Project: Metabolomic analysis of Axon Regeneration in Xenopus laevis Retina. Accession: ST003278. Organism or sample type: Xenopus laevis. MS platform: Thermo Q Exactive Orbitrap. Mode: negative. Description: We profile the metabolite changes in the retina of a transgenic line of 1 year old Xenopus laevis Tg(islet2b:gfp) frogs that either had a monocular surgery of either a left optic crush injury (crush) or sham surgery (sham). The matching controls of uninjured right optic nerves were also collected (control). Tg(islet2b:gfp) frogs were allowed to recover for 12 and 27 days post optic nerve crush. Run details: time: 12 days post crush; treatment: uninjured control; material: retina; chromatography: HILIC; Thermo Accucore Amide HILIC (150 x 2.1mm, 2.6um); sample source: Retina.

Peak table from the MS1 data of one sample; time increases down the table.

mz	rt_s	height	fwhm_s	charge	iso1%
102.9556	271	2.2e4	7	-	-
105.0181	271	2.0e4	4	-	-
91.0011	271	1.9e4	4	-	-
211.0646	271	1.9e4	32	-	-
91.0009	271	1.7e4	4	-	-
107.9926	271	1.0e4	7	-	-
381.1602	272	4.4e4	31	1	22
197.8028	272	3.7e4	12	-	-
166.8328	272	1.9e4	6	-	-
170.8705	272	1.1e4	4	-	-
172.0831	272	5.1e3	5	-	-
208.0590	272	3.3e3	10	-	-
195.7814	272	3.3e3	14	-	-
395.1755	272	2.9e3	10	-	-
166.8323	275	5.9e4	4	-	-
170.8700	275	5.7e4	4	-	-
174.0450	275	5.5e4	3	-	-
190.9279	275	5.4e4	4	-	-
200.8049	275	5.4e4	14	-	-
259.8163	275	5.1e4	4	-	-
180.8989	275	4.3e4	3	-	-
172.8671	275	3.8e4	4	-	-
180.9723	275	3.7e4	4	-	-
176.0421	275	3.4e4	4	-	-
197.8121	275	3.3e4	12	-	-
158.9902	275	3.3e4	6	-	-
223.8491	275	3.2e4	4	-	-
195.8057	275	3.1e4	12	-	-
169.8731	275	2.7e4	4	-	-
197.8035	275	2.6e4	8	-	-
248.9604	275	2.5e4	5	-	-
194.1028	275	2.3e4	4	-	-
189.9309	275	2.3e4	4	-	-
179.9020	275	2.3e4	4	-	-
184.0739	275	2.3e4	4	-	-
171.8702	275	1.9e4	4	-	-
179.8412	275	1.8e4	4	-	-
174.9553	275	1.8e4	6	-	-
203.8438	275	1.7e4	4	-	-
182.8960	275	1.6e4	4	-	-
161.8490	275	1.6e4	4	-	-
187.8604	275	1.6e4	4	-	-
199.7996	275	1.6e4	22	-	-
164.9265	275	1.5e4	4	-	-
497.7262	275	1.3e4	19	-	-
231.9314	275	1.2e4	4	-	-
256.8218	275	1.2e4	4	-	-
189.8574	275	1.2e4	4	-	-
499.7233	275	1.2e4	26	-	-
316.9480	275	1.2e4	5	-	-
163.8461	275	1.2e4	4	-	-
265.8509	275	1.2e4	5	-	-
146.9377	275	1.1e4	5	-	-
124.9903	275	1.1e4	4	-	-
126.8799	275	1.0e4	5	-	-
148.9488	275	1.0e4	4	-	-
136.9088	275	9.8e3	6	-	-
157.8621	275	9.5e3	5	-	-
267.8481	275	8.9e3	6	-	-
215.8681	275	8.8e3	4	-	-
258.8191	275	8.6e3	4	-	-
186.0709	275	8.5e3	5	-	-
253.8268	275	8.5e3	4	-	-
104.9526	275	8.2e3	3	-	-
181.8991	275	7.9e3	4	-	-
217.8596	275	7.6e3	5	-	-
261.8133	275	7.4e3	5	-	-
238.9314	275	7.4e3	4	-	-
197.8156	275	7.2e3	9	-	-
501.7202	275	7.2e3	26	-	-
118.9296	275	6.6e3	4	-	-
108.9008	275	6.6e3	5	-	-
138.9199	275	6.6e3	4	-	-
125.8718	275	6.4e3	4	-	-
128.8770	275	6.1e3	5	-	-
145.9408	275	5.9e3	7	-	-
165.8431	275	5.7e3	7	-	-
96.9588	275	5.6e3	12	-	-
178.0391	275	5.5e3	9	-	-
135.9119	275	5.1e3	4	-	-
252.1086	275	5.0e3	34	-	-
228.9026	275	4.9e3	5	-	-
174.8642	275	4.9e3	5	-	-
208.9341	275	4.8e3	13	-	-
196.9464	275	4.6e3	6	-	-
204.9435	275	4.2e3	5	-	-
127.8690	275	4.1e3	7	-	-
154.8976	275	4.1e3	5	-	-
221.8420	275	4.1e3	4	-	-
186.8829	275	4.0e3	6	-	-
260.8159	275	3.9e3	7	-	-
168.8747	275	3.6e3	13	-	-
188.9324	275	3.6e3	6	-	-
245.9472	275	3.5e3	6	-	-
297.8692	275	3.4e3	12	-	-
241.7577	275	3.4e3	5	-	-
192.9283	275	3.4e3	7	-	-
150.0412	275	3.4e3	6	-	-
194.9147	275	3.2e3	8	-	-
503.7173	275	3.1e3	25	-	-
156.8947	275	3.0e3	4	-	-
140.9118	275	3.0e3	5	-	-
273.0747	275	2.9e3	6	-	-
196.8107	283	4.6e4	7	-	-
190.9278	283	2.0e4	4	-	-
92.9267	283	2.0e4	3	-	-
180.8989	283	1.6e4	4	-	-
180.9723	283	1.4e4	5	-	-
94.9238	283	1.1e4	4	-	-
128.9585	283	9.9e3	4	-	-
179.8412	283	7.9e3	8	-	-
495.7293	283	5.2e3	19	-	-
136.8620	284	3.9e4	12	-	-
197.8129	284	1.5e4	12	-	-
178.9765	284	4.4e3	16	-	-
160.8425	288	4.7e4	3	-	-
190.9278	288	2.6e4	4	-	-
180.9723	288	2.2e4	4	-	-
180.8989	288	1.9e4	4	-	-
248.9603	288	1.5e4	4	-	-
189.9309	288	1.4e4	4	-	-
179.9020	288	1.2e4	4	-	-
195.8063	288	1.0e4	19	-	-
316.9479	288	8.6e3	5	-	-
469.7125	288	8.2e3	5	-	-
126.8799	288	8.1e3	4	-	-
443.6783	288	8.0e3	4	-	-
413.6500	288	6.0e3	14	-	-
164.8386	288	5.5e3	8	-	-
195.8170	288	5.3e3	6	-	-
415.6471	288	3.6e3	9	-	-
199.8110	288	3.5e3	15	-	-
92.9267	291	7.9e3	7	-	-
159.8443	292	3.8e4	4	-	-
196.8107	292	3.5e4	6	1	6
170.8700	292	2.7e4	4	-	-
190.9278	292	2.0e4	4	-	-
172.8671	292	1.7e4	4	-	-
180.9723	292	1.5e4	4	-	-
169.8731	292	1.3e4	4	-	-
439.6841	292	1.2e4	4	-	-
174.9553	292	1.1e4	5	-	-
441.6813	292	1.0e4	4	-	-
248.9604	292	1.0e4	4	-	-
189.9310	292	9.6e3	6	-	-
171.8702	292	8.5e3	4	-	-
179.9021	292	8.4e3	4	-	-
174.0450	292	6.8e3	4	-	-
102.9556	292	6.6e3	8	-	-
176.0421	292	5.7e3	6	-	-
437.6873	292	5.4e3	10	-	-
467.7155	292	4.7e3	4	-	-
128.8769	292	4.4e3	12	-	-
253.8267	292	4.1e3	6	-	-
471.7094	292	4.0e3	4	-	-
164.8386	293	4.0e3	14	-	-
193.8149	296	5.8e4	4	-	-
441.6812	297	1.3e4	7	-	-
443.6783	297	7.3e3	7	-	-
92.0057	298	2.4e4	4	-	-
102.9555	298	2.2e4	4	-	-
82.9528	298	1.9e4	8	-	-
180.9723	298	1.9e4	6	-	-
219.8549	298	1.8e4	5	-	-
190.9278	298	1.7e4	5	-	-
169.8731	298	8.6e3	5	-	-
179.9020	298	7.2e3	5	-	-
93.0066	298	6.1e3	4	-	-
116.0028	298	3.0e3	8	-	-
267.8481	298	2.9e3	6	-	-
257.8192	299	4.2e4	5	-	-
255.8220	299	3.8e4	5	-	-
158.8458	299	3.6e4	5	-	-
161.8414	299	3.4e4	5	-	-
159.8442	299	2.4e4	5	-	-
92.9267	299	2.0e4	4	-	-
209.8333	299	1.9e4	5	-	-
163.8385	299	1.7e4	5	-	-
221.8520	299	1.6e4	5	-	-
180.8989	299	1.5e4	5	-	-
259.8162	299	1.2e4	5	-	-
94.9238	299	1.2e4	4	-	-
171.8702	299	6.7e3	6	-	-
128.9585	299	6.1e3	5	-	-
223.8491	299	6.0e3	5	-	-
265.8510	299	5.6e3	6	-	-
165.8356	299	4.9e3	5	-	-
164.9264	299	4.9e3	7	-	-
104.9526	299	4.8e3	6	-	-
411.6529	299	4.4e3	18	-	-
182.8960	299	4.3e3	4	-	-
244.0955	299	3.9e3	4	-	-
215.8681	299	3.2e3	9	-	-
134.8647	300	2.3e4	8	-	-
467.7154	300	5.5e3	7	-	-
471.7095	300	3.2e3	9	-	-
445.6754	300	3.0e3	17	-	-
132.8667	302	4.0e4	8	-	-
190.9278	306	1.8e4	4	1	6
102.9556	307	1.7e4	4	-	-
105.0181	307	7.2e3	6	-	-
170.9434	307	6.9e3	6	-	-
189.8574	307	6.0e3	9	-	-
162.8346	307	3.9e3	16	-	-
158.8458	308	4.9e4	4	-	-
255.8220	308	4.3e4	7	-	-
180.8989	308	2.7e4	5	-	-
259.8162	308	1.6e4	7	-	-
187.8603	308	1.2e4	7	-	-
182.8960	308	8.8e3	10	-	-
152.8827	308	6.6e3	8	-	-
136.9087	308	6.5e3	14	-	-
238.9315	308	5.1e3	8	-	-
119.9458	308	5.0e3	6	-	-
128.8769	308	4.6e3	6	-	-
162.8416	308	4.5e3	8	-	-
248.8869	308	3.9e3	6	-	-
181.8991	308	3.7e3	6	-	-
150.8856	308	3.5e3	8	-	-
238.8580	308	3.4e3	7	-	-
220.7973	308	3.3e3	7	-	-
145.9407	308	3.2e3	13	-	-
140.9117	308	2.9e3	12	-	-
162.8348	311	4.2e3	8	-	-
160.8379	311	3.6e3	5	-	-
132.8668	314	5.4e4	4	-	-
108.9007	314	4.2e4	4	-	-
170.8700	314	3.7e4	4	-	-
190.9278	314	3.6e4	3	-	-
134.8638	314	3.1e4	4	-	-
180.9723	314	2.7e4	3	-	-
110.8978	314	2.7e4	3	-	-
180.8989	314	2.4e4	3	-	-
172.8670	314	2.2e4	3	-	-
189.9309	314	1.2e4	4	-	-
126.8799	314	8.9e3	3	-	-
179.9020	314	8.5e3	4	-	-
123.9009	314	6.8e3	5	-	-
146.9376	314	5.9e3	12	-	-
120.9277	314	5.7e3	3	-	-
182.8338	314	5.6e3	5	-	-
136.8608	314	5.0e3	4	-	-
176.8886	314	4.8e3	4	-	-
204.9436	314	4.7e3	14	-	-
384.9355	314	4.5e3	10	-	-
174.8641	314	4.3e3	7	-	-
110.8988	314	3.8e3	7	-	-
127.0002	314	3.1e3	8	-	-
82.9706	315	3.1e4	5	-	-
120.9267	315	2.6e4	4	-	-
248.9604	315	1.8e4	4	-	-
202.8915	315	1.6e4	8	-	-
196.9464	315	1.6e4	7	-	-
102.9556	315	1.5e4	6	-	-
316.9479	315	9.0e3	4	-	-
218.0931	315	8.1e3	9	-	-
186.9175	315	7.9e3	8	-	-
174.9553	315	7.5e3	5	-	-
192.8627	315	7.2e3	8	-	-
264.9344	315	6.5e3	8	-	-
104.9526	315	5.8e3	8	-	-
270.8797	315	5.6e3	7	-	-
194.8596	315	5.3e3	8	-	-
274.8899	315	4.8e3	8	-	-
280.9084	315	4.7e3	8	-	-
264.8611	315	4.4e3	6	-	-
260.8508	315	3.8e3	8	-	-
129.9747	315	3.4e3	4	-	-
332.9219	315	3.4e3	8	-	-
254.9056	315	3.0e3	10	-	-
212.9204	318	3.3e4	7	-	-
92.0057	318	2.2e4	7	-	-
180.9723	318	2.0e4	4	-	-
286.8536	318	1.1e4	7	-	-
296.8823	318	9.4e3	5	-	-
93.0066	318	7.3e3	13	-	-
204.8886	318	5.9e3	7	-	-
276.8247	318	5.2e3	9	-	-
214.9186	318	5.0e3	7	-	-
288.8511	318	3.2e3	9	-	-
105.0181	319	1.4e4	8	-	-
80.9735	325	5.3e4	4	-	-
160.8412	325	4.5e4	4	-	-
118.9296	325	4.2e4	4	-	-
212.9205	325	1.8e4	4	-	-
108.9007	325	1.3e4	9	-	-
190.9278	325	1.3e4	4	-	-
102.9556	325	1.2e4	4	-	-
92.0057	325	1.1e4	5	-	-
202.8916	325	8.7e3	14	-	-
110.8978	325	8.1e3	15	-	-
286.8536	325	6.0e3	10	-	-
296.8824	325	5.7e3	7	-	-
280.9085	325	5.3e3	13	-	-
129.9618	325	3.6e3	13	-	-
132.8668	328	2.0e4	6	-	-
120.9267	328	1.4e4	7	-	-
134.8638	328	1.3e4	5	-	-
158.8458	328	4.4e3	13	-	-
182.8960	328	3.2e3	12	-	-
80.9735	332	5.8e4	4	-	-
164.8353	332	2.0e4	8	-	-
102.9556	332	1.6e4	4	-	-
170.8700	332	1.4e4	7	-	-
196.9464	332	1.4e4	4	-	-
105.0181	332	1.3e4	5	-	-
92.0058	332	1.2e4	5	-	-
180.8989	332	1.0e4	13	-	-
172.8671	332	9.0e3	7	-	-
210.0613	332	7.5e3	5	-	-
130.9566	332	7.5e3	7	-	-
215.0323	332	7.4e3	17	-	-
186.9175	332	5.8e3	10	-	-
89.0231	332	5.5e3	9	-	-
136.8620	332	5.3e3	14	-	-
189.9309	332	5.1e3	10	-	-
137.0081	332	4.9e3	16	-	-
174.9553	332	4.6e3	12	-	-
123.9009	332	3.7e3	12	-	-
146.9376	332	3.1e3	12	-	-
179.9020	332	2.9e3	9	-	-
134.8637	334	7.4e3	4	-	-
128.9585	338	4.8e4	4	-	-
124.0062	338	4.0e4	4	-	-
180.9723	338	3.6e4	4	-	-
80.9735	338	3.1e4	3	-	-
160.8411	338	1.8e4	5	-	-
102.9556	338	1.8e4	3	-	-
248.9604	338	1.5e4	8	-	-
196.9464	338	1.5e4	4	-	-
82.9706	338	1.2e4	3	-	-
118.9296	338	1.0e4	5	-	-
105.0180	338	9.8e3	3	-	-
264.9345	338	9.2e3	8	-	-
170.9434	338	7.8e3	4	-	-
191.9942	338	7.8e3	4	-	-
231.0814	338	6.9e3	12	-	-
221.0525	338	6.2e3	12	-	-
225.0612	338	5.8e3	14	-	-
238.9314	338	5.4e3	7	-	-
157.0109	338	5.2e3	4	-	-
332.9221	338	5.1e3	4	-	-
181.9653	338	5.0e3	8	-	-
254.9056	338	4.3e3	4	-	-
172.8671	338	4.2e3	5	-	-
207.9682	338	3.4e3	10	-	-
258.9159	338	3.3e3	7	-	-
172.9405	338	2.9e3	8	-	-
160.9145	338	2.9e3	5	-	-
89.0231	339	8.2e3	5	-	-
127.0002	342	4.6e3	19	-	-
248.9603	350	2.6e4	7	-	-
196.9464	350	2.0e4	4	-	-
102.9555	350	1.4e4	7	-	-
80.9735	350	1.3e4	4	-	-
264.9344	350	1.3e4	7	-	-
191.9941	350	1.1e4	4	-	-
316.9478	350	1.1e4	7	-	-
127.0001	350	8.3e3	4	-	-
105.0180	350	7.2e3	5	-	-
162.8382	350	6.6e3	6	-	-
118.9296	350	6.5e3	8	-	-
160.8411	350	6.0e3	5	-	-
231.0814	350	5.3e3	7	-	-
132.8668	350	5.2e3	6	-	-
259.9822	350	5.0e3	9	-	-
221.0525	350	4.6e3	6	-	-
215.0324	350	4.5e3	7	-	-
137.0081	350	4.4e3	4	-	-
170.8700	350	4.3e3	9	-	-
130.9565	350	3.7e3	4	-	-
134.8638	350	3.0e3	9	-	-
174.9553	350	2.8e3	18	-	-
180.9723	360	5.7e4	5	-	-
102.9556	360	1.9e4	6	-	-
172.0872	360	1.9e4	13	-	-
105.0181	360	1.3e4	3	-	-
196.9464	360	1.2e4	6	-	-
89.0231	360	1.1e4	4	-	-
170.9434	360	1.1e4	6	-	-
190.9278	360	9.4e3	6	-	-
162.8382	360	9.4e3	6	-	-
160.8411	360	8.8e3	6	-	-
127.0001	360	8.7e3	4	-	-
238.9314	360	8.3e3	4	-	-
157.0109	360	7.4e3	5	-	-
104.9526	360	6.9e3	6	-	-
92.0057	360	6.7e3	7	-	-
332.9220	360	6.2e3	7	-	-
215.0324	360	5.3e3	6	-	-
137.0081	360	5.3e3	4	-	-
113.9878	360	5.1e3	8	-	-
254.9055	360	5.0e3	9	-	-
384.9354	360	4.7e3	7	-	-
170.8700	360	4.6e3	6	-	-
129.9747	360	4.1e3	6	-	-
189.9309	360	4.0e3	6	-	-
194.9880	360	3.3e3	6	-	-
119.0338	360	3.0e3	8	-	-
306.9192	360	2.9e3	17	-	-
